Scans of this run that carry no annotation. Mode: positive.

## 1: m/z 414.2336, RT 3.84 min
221.1299:106 223.1400:141 255.1778:191 281.1618:270 282.1590:117 295.2587:219 296.2457:92 297.2253:106 301.2535:147 309.0877:91 325.1864:116 332.2655:192 339.2399:147 340.2212:109 353.2310:407 354.3383:300 355.2292:160 356.1629:472 357.1771:252 395.3380:116 396.2796:480 397.2134:999

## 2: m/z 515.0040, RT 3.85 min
104.9915:309 186.9943:999 268.9970:477

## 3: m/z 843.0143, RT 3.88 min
407.3484:21 457.2164:20 459.2836:122 463.2333:25 487.4320:23 505.2274:316 507.3767:38 514.9846:180 597.1837:35 677.7332:40 679.0039:999 761.0431:423 802.0585:35 811.7680:22 812.9477:23 825.7617:45

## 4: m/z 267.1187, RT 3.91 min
123.1476:192 136.1419:50 137.1032:58 151.0852:54 153.2000:75 165.1487:73 167.1315:74 169.1378:193 179.0259:560 181.0508:101 185.0993:146 191.1570:48 193.0854:834 197.0829:231 207.1028:291 209.0483:935 211.0633:54 221.1499:193 225.1716:49 231.1375:122 235.1516:123 249.1551:999

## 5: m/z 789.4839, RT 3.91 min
398.2390:999 414.2340:554

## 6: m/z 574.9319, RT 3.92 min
128.9535:21 164.9193:175 181.0828:25 195.0985:21 198.1842:45 199.1789:312 246.9221:999 255.1185:24 306.8474:27 328.9246:766 410.9268:33

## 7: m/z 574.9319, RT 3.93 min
198.2169:56 199.1624:771 200.1871:91 253.2079:28 269.1773:24 311.1832:35 327.2193:22 329.1857:42 369.3285:24 410.9418:141 427.1837:30 443.2785:22 487.3533:31 491.9242:52 492.9667:999 501.3200:53 514.5439:24 515.3744:44 517.2014:40 536.8138:29 543.2729:25 557.3217:90

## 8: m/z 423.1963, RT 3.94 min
193.1210:49 223.1228:50 235.1217:57 251.1731:93 265.1259:57 279.1458:43 291.1264:77 293.1049:66 305.1780:35 307.2447:46 309.1882:39 323.2755:41 335.2111:65 341.1222:254 349.2413:110 363.2689:295 365.2407:92 377.3322:87 378.3964:103 405.2764:148 414.8648:45 423.1985:999

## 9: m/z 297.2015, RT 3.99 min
123.0858:21 165.0095:47 179.0770:99 181.0961:65 183.0806:33 195.0849:184 196.0757:97 209.0788:33 221.1336:23 223.0546:52 227.0636:999 237.1042:44 239.2260:34 251.2225:30 261.1518:21 265.1967:54 279.1862:239

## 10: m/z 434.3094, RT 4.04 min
128.9529:226 131.8336:66 158.1547:95 164.9216:159 200.0123:80 306.8495:157 376.2576:999 405.2069:87 414.0331:92 434.3140:341

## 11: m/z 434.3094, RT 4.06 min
157.0830:104 158.1991:140 164.9898:100 321.0422:212 322.9422:337 325.0307:101 334.6539:156 338.2242:102 346.4174:131 353.2589:252 359.1160:143 360.1653:111 376.3089:999 388.3215:169 389.3213:488 390.1453:108 399.3494:139 402.2806:141 416.2232:874 417.2091:858 425.4976:199 426.4275:150

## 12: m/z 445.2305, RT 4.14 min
171.2057:88 181.0972:74 183.1632:75 195.1597:125 239.1881:58 251.2370:66 253.1641:209 255.1306:64 293.1431:47 307.1767:63 311.2608:52 313.2438:242 329.1848:87 330.7481:50 347.2268:59 371.3048:337 385.2942:159 387.1247:75 427.0929:141 429.0253:999 436.7873:46 437.4347:85

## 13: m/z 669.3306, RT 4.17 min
277.2811:47 295.2962:715 340.0488:273 649.7695:34 651.2551:147 652.3431:999

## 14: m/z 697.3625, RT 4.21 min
139.0733:23 323.3796:999 340.0549:221 677.6251:34 679.0460:88 680.3402:869 689.2404:22

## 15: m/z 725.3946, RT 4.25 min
235.2629:24 333.3452:189 340.0021:244 351.3531:999 567.0712:21 664.7703:23 666.8151:35 693.7105:20 698.1971:29 706.9203:74 708.4203:678

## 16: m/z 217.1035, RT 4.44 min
83.0477:192 98.0868:501 111.0726:73 113.0948:214 129.1375:37 138.1008:254 149.0565:56 153.1792:40 155.0459:464 156.0956:248 158.1907:41 161.1546:65 170.1658:48 171.1108:42 172.1519:205 173.1369:347 175.1670:53 187.1515:286 189.1945:210 198.1761:54 199.1172:999 200.1034:87

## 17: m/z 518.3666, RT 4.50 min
142.1583:332 143.1172:999 143.1616:121

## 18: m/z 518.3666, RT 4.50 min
142.1791:166 143.0815:999 501.3079:123 509.8418:62

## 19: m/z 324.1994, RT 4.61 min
138.1531:98 152.1374:240 165.1292:119 173.1652:166 181.1637:92 193.1557:178 209.1863:164 211.1057:277 222.1596:100 239.2019:122 240.1114:162 249.1633:109 251.1418:165 253.2424:112 255.1257:999 266.2188:122 267.1902:203 279.1524:120 289.1603:225 292.1664:111 306.1934:820 307.2018:382

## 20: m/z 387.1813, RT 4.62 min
105.0691:999 123.0408:27 171.1484:39 181.0826:59 183.0619:110 195.0982:86 255.1188:159 313.1604:59 331.1286:147

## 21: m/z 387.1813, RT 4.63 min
97.0625:46 105.0923:999 119.0950:62 123.0633:42 127.0411:164 137.0767:69 145.0402:50 171.1597:257 181.0534:115 183.0756:170 195.0998:219 197.1133:59 233.1619:50 253.1160:60 255.1028:466 263.1461:153 265.1044:106 281.0816:477 313.1834:254 327.2225:121 331.1642:534 369.2511:138

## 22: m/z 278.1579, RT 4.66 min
97.1260:211 97.1325:225 131.9042:218 131.9456:238 137.1705:254 221.1154:333 222.1195:999 243.1117:244

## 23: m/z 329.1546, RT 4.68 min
95.0711:37 123.1002:110 125.0296:32 137.0379:353 138.0452:77 165.0449:70 175.0630:33 181.0504:179 183.0160:378 195.0579:121 197.0843:487 211.1562:62 213.1897:36 239.0936:101 250.9771:157 252.9709:268 255.1111:999 269.1519:134 271.1882:43 297.0434:44 311.3012:186 312.2377:83

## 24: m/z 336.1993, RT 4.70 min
101.1405:55 115.0482:222 123.0988:263 125.0761:55 141.1517:99 155.0804:39 169.1478:65 201.1421:97 243.1547:93 245.2330:41 252.1354:210 260.2442:48 261.2135:53 262.1511:54 266.0602:55 276.1944:64 291.2266:197 300.1926:50 301.1130:170 308.3188:44 318.1955:999 319.2209:652

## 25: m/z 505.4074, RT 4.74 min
130.1289:999 376.2533:743 376.8594:24 433.2027:72 462.1933:42 475.2105:197 476.1641:104 487.4694:27 488.2687:85

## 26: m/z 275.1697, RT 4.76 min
58.9451:812 107.1376:39 137.0993:48 149.1212:100 153.1528:125 163.1368:52 169.0724:64 179.2178:30 201.2260:35 213.2288:34 215.2051:144 217.0616:144 219.1307:693 229.2415:137 231.2906:61 233.1364:237 239.2615:67 240.2218:177 245.2746:50 247.0992:97 257.1580:759 258.1596:999

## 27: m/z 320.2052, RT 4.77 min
95.1009:33 97.0546:102 99.1173:37 101.1228:31 113.0202:166 125.1598:64 127.0348:122 139.0990:85 157.0072:37 167.1510:85 169.1085:40 185.1135:236 195.1562:51 211.0979:44 227.2025:92 235.1689:92 245.1525:157 267.1247:85 274.1587:45 285.1049:465 302.1429:373 303.1720:999

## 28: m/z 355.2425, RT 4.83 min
165.1054:62 195.0435:548 209.0986:38 241.1313:999 277.1486:129 285.1220:774 309.2515:43 323.3159:30 337.1648:59

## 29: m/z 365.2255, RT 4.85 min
119.1332:53 123.0352:85 177.0994:42 179.1471:59 207.2367:41 211.1305:41 249.2560:60 277.2003:44 291.2019:76 292.2426:54 293.2236:59 295.2987:152 302.2108:77 305.2422:264 307.2313:229 308.2398:64 320.2275:999 329.2951:41 333.3305:93 335.2823:51 347.3350:900 348.2265:253

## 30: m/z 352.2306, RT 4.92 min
97.0852:433 99.0994:149 101.0345:228 113.0486:593 115.0551:43 123.0089:196 131.1476:108 137.0865:76 139.1276:52 155.1715:47 171.1479:147 179.1631:65 231.1791:36 255.1992:156 271.1887:65 278.2022:172 289.1257:999 294.2254:43 307.2609:55 316.3287:41 334.2747:906 335.3516:181

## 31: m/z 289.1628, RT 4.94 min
125.1071:44 149.1348:67 151.0958:57 161.2017:53 165.1844:45 167.1467:82 197.1312:53 203.2572:45 205.2426:70 229.1586:42 231.2425:88 233.2123:81 243.2078:164 244.2349:55 247.2661:108 253.2872:118 254.2482:58 257.2538:79 261.2036:120 271.0866:999 272.1487:406 289.1639:348

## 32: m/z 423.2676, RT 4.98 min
377.2608:234 378.2634:999

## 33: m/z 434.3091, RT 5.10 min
121.0453:43 123.1384:59 195.1542:55 199.1039:57 281.2389:68 315.7233:59 333.6766:37 337.6681:64 353.3626:47 355.1890:58 371.2089:199 376.3235:999 377.2661:62 381.8274:132 388.3515:114 389.2455:284 399.2839:98 402.3302:46 416.2287:269 417.4189:231 425.7275:338 426.4358:76

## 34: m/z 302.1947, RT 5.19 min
101.0614:22 179.1057:22 218.1078:58 228.0942:53 239.0793:83 267.1244:80 275.1710:999 284.1980:78 285.1310:174

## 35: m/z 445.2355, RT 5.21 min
123.0778:83 137.0395:175 181.0982:266 183.0960:73 195.0975:732 197.1508:73 237.1342:140 239.1621:133 253.1205:677 255.1090:129 297.1440:80 311.1825:360 313.1908:479 329.2286:68 371.2328:999 385.2348:244 387.2411:59 415.2218:78 427.2560:179 428.3922:65 429.1410:96 436.6733:55

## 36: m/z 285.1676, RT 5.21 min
95.0849:105 121.1004:114 123.0797:160 123.1158:158 137.0590:190 151.0747:280 151.1472:264 155.0697:182 163.0742:107 165.0901:254 169.0854:118 175.1477:157 183.0644:204 197.0790:182 203.1423:134 211.0955:122 211.1680:174 221.1521:263 222.9676:112 239.1629:999 249.1460:186 267.1573:359

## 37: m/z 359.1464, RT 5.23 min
91.0534:464 105.0329:29 123.0407:22 257.1633:35 275.1490:21 275.1761:137 276.1771:80 302.1844:999 303.1876:594 343.2228:70 344.2207:21

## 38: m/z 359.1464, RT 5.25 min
81.1071:31 91.0904:291 97.0825:121 105.0188:61 109.0480:42 123.0947:33 127.0301:326 145.0628:181 195.1535:29 201.1213:37 219.1093:76 231.0727:93 233.1288:30 249.0843:358 251.0983:999 267.0768:511 271.1032:90 285.1335:33 301.3511:30 302.2327:694 303.2075:747 341.1477:472

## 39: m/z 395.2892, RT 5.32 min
123.0805:25 140.1428:31 193.0819:24 195.0984:21 209.1161:89 210.1196:90 251.1236:28 277.1747:27 279.1539:24 307.1517:28 307.1835:29 309.1990:32 310.2039:48 311.2030:86 325.1966:64 335.1824:25 337.1904:22 350.2018:28 377.2499:83 378.2636:999

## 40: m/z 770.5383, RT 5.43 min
375.1818:82 394.3680:115 395.3885:235 398.3737:153 403.0471:73 408.2622:82 502.3495:70 682.3377:69 709.4963:106 710.4874:67 711.8525:65 717.8477:151 727.4092:103 735.6021:302 738.6688:71 740.4852:264 741.5148:219 745.0564:76 749.6000:111 752.5298:271 753.4680:999 762.3550:189

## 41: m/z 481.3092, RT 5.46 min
123.1236:153 157.1203:262 181.1858:111 215.1390:133 295.3456:99 309.2211:108 349.0474:87 351.2161:60 353.1557:95 361.1518:60 369.2502:340 371.2320:93 387.1424:660 393.3084:89 405.2443:999 407.2608:68 421.3234:128 423.2346:772 451.2945:69 463.3279:676 464.2954:754 472.4935:83

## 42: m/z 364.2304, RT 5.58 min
97.1160:63 99.1299:83 113.0978:112 115.1511:50 123.0846:86 125.1466:38 137.1058:39 140.1389:155 280.2705:46 290.1826:59 292.2514:59 301.2121:82 303.2963:53 304.3091:82 305.3274:46 308.2921:126 317.0682:38 318.3246:52 319.1979:107 328.3562:42 346.2441:999 347.2916:207

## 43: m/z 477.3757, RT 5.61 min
102.1101:999 195.2215:25 209.1632:34 255.2228:38 269.2408:27 271.2366:28 285.2316:23 329.2693:24 345.2627:25 376.2840:154 377.2791:63 378.2903:24 403.2723:68 417.2773:21 419.3226:45 447.3340:25 459.3653:103 460.3198:72 468.3851:30 477.3808:75

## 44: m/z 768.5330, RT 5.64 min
215.2359:25 293.1581:49 298.3427:25 374.3830:109 375.1958:89 376.3342:198 377.7732:47 392.3805:526 393.3865:999 467.2553:31 565.3741:34 612.0012:28 636.4136:25 667.4653:23 673.5218:36 677.0423:21 689.2119:68 695.6714:25 727.5670:24 738.4856:31 750.8168:285 751.5859:295

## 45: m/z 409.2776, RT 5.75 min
123.0606:64 137.1823:42 251.1749:38 277.2592:75 291.1802:57 292.2621:87 293.1782:226 308.2525:45 309.3151:138 327.2534:39 333.3159:90 335.3199:82 336.1313:83 349.1552:128 351.2836:118 363.1979:78 364.2328:50 373.1823:64 390.4107:39 391.2773:643 392.2670:999 394.3267:50

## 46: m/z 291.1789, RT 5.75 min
123.0794:30 139.0719:85 149.0589:70 151.0719:49 163.1106:22 221.1498:999 273.1824:22

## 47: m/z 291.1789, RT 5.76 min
123.1659:31 127.0917:27 149.1048:51 151.1128:48 169.1458:35 177.1330:21 179.0363:110 195.1683:27 209.1620:100 215.2104:25 217.2429:29 221.1530:999 227.2809:23 231.2515:58 233.2055:102 235.2072:422 245.3054:63 249.1465:47 255.1406:72 263.2529:28 273.1735:541 274.2673:78

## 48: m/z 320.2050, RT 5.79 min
97.1252:118 99.0606:71 113.1314:94 123.0856:102 125.1209:59 127.0568:129 139.0379:36 141.1330:35 143.0810:29 155.1448:29 167.1852:60 169.0607:36 185.0713:138 195.1632:74 227.1448:137 235.2026:28 245.1287:255 267.1932:71 274.1989:29 285.1840:297 302.1475:264 303.1911:999

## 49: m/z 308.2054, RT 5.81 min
180.1992:33 207.1075:999 208.1859:25 209.1304:23 224.1580:465 225.1860:81 234.1606:30 236.2082:21 248.0968:34 250.3066:55 251.1073:25 252.1597:23 253.1398:31 262.3215:57 265.0928:21 272.2790:49 273.2238:57 276.2442:28 280.2795:38 290.1977:565 291.1335:450 293.2221:21

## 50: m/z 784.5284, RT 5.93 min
199.2149:60 374.9727:46 393.3633:170 398.2180:55 408.4336:115 409.3530:999 410.2681:50 503.4438:54 505.7629:52 599.6385:45 711.3922:45 713.4221:52 717.4117:49 741.2528:48 749.4515:158 753.6401:50 754.8869:608 755.6699:124 766.6266:320 767.5410:449 768.5821:53 776.1086:51

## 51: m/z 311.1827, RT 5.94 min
99.0938:56 109.0849:44 123.1315:122 137.1622:52 139.0390:46 153.0897:46 155.1161:59 157.1766:44 181.1060:49 183.0768:44 193.1333:58 195.0763:206 223.1409:58 237.0882:116 251.1303:155 253.1322:131 255.2312:73 265.1768:136 275.1786:158 279.1559:96 283.2687:44 293.2170:999

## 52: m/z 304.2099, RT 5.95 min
132.1017:59 141.9508:23 149.0592:29 182.1164:104 220.1323:48 233.1495:229 234.1535:505 276.1778:119 277.1802:999 286.1798:45 286.2155:37

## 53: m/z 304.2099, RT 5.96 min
97.0647:56 99.1239:53 113.1177:70 123.1140:55 127.1705:66 139.1192:60 141.1752:82 169.2163:129 185.1991:65 211.1335:237 219.1507:42 231.1525:43 233.1274:94 234.2315:190 237.1907:48 248.1732:54 251.1616:92 269.2062:233 276.2687:46 277.2303:165 286.2042:503 287.1526:999

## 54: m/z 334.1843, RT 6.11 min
97.0830:119 101.0985:122 109.1177:87 111.1442:56 113.0689:156 115.0141:87 123.1360:61 141.1840:69 169.1184:152 171.0738:141 187.1282:100 204.1455:50 250.0581:462 251.1196:226 260.2780:82 264.2382:106 271.2267:59 276.2707:46 299.2704:61 306.2804:141 316.1664:999 317.1884:350

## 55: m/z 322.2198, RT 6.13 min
99.0915:25 108.9997:23 138.0915:23 142.1219:21 160.1110:36 210.1346:24 220.1069:108 232.2817:22 238.1153:35 238.1545:32 251.1599:40 264.1644:26 277.1894:999 292.1902:21 304.1690:107 304.2243:61 304.2586:39 305.1726:94

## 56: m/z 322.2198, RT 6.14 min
123.1312:43 125.0896:48 127.1257:30 131.0393:27 141.1460:28 220.1536:63 221.1867:35 238.2033:32 248.2980:34 249.1998:27 252.1944:41 262.2880:34 264.2144:84 266.3084:31 276.2427:31 277.2227:999 286.1857:40 287.1334:41 290.2188:44 294.2444:29 304.2450:559 305.1923:344

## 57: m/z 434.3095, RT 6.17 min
109.1364:57 123.0287:60 155.0987:106 156.8064:49 167.1732:46 171.2162:38 181.1894:42 329.1561:46 332.1873:38 333.3012:59 350.1717:37 371.2621:98 373.1028:51 374.1241:37 376.3597:999 383.2443:39 389.3174:249 399.0833:111 415.4199:39 416.3308:386 417.3851:245 425.3269:39

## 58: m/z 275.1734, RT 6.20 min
135.1373:45 137.1478:36 149.1591:195 153.0853:297 169.1511:51 175.0682:70 177.2197:38 187.1221:54 191.0459:74 201.1759:80 205.2372:49 207.2410:52 215.2037:196 217.2432:194 219.1308:937 229.1566:203 231.1867:90 233.1715:148 239.2021:87 247.1882:241 257.1753:999 258.1576:172

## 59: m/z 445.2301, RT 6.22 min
123.0410:525 137.0567:293 139.0719:220 179.1035:160 181.0828:325 183.0613:310 195.0981:450 195.1368:180 197.0775:341 197.1143:369 239.1243:451 249.1445:206 253.1400:347 255.1185:999 255.1554:529 269.1344:343 297.1655:167 313.1610:153 313.1970:678 329.1554:678 371.2345:478 385.2537:981

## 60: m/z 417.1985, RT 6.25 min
119.1422:71 197.1764:64 211.1947:70 253.1494:69 265.2836:102 269.2365:76 311.3058:64 315.3571:65 329.2695:92 343.3131:108 354.3199:77 357.2810:122 359.2518:138 371.3200:85 372.2166:133 375.3893:65 382.2527:196 385.2967:154 387.2638:72 398.7068:65 399.3481:999 400.3658:381

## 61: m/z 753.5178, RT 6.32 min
95.0856:44 145.1397:39 181.1290:45 186.8886:42 194.1229:35 206.9635:36 218.9360:41 224.1548:43 341.9789:44 376.2561:638 377.2603:999 378.2629:486 378.3324:59 400.2695:47 426.7090:37 456.8412:51 532.3398:39 584.4874:42 623.3320:45 647.4090:41 651.0203:43 653.4863:36

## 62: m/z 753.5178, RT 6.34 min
376.3255:656 377.2473:999 378.2589:740 735.3289:23 736.5400:27

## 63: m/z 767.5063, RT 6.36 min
292.2448:53 308.2446:30 374.3152:94 376.3130:128 381.2110:34 391.3574:57 392.2275:999 409.2585:30 737.4279:34 749.4847:116 750.5165:86

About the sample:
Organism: Homo sapiens
Instrument: LTQ Orbitrap Velos
Study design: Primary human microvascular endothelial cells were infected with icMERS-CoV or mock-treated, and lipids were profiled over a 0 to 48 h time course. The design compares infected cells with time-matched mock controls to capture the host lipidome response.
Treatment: mock infection
Time: 24 h
Extract: MPLEx chloroform phase (lipids)
Material: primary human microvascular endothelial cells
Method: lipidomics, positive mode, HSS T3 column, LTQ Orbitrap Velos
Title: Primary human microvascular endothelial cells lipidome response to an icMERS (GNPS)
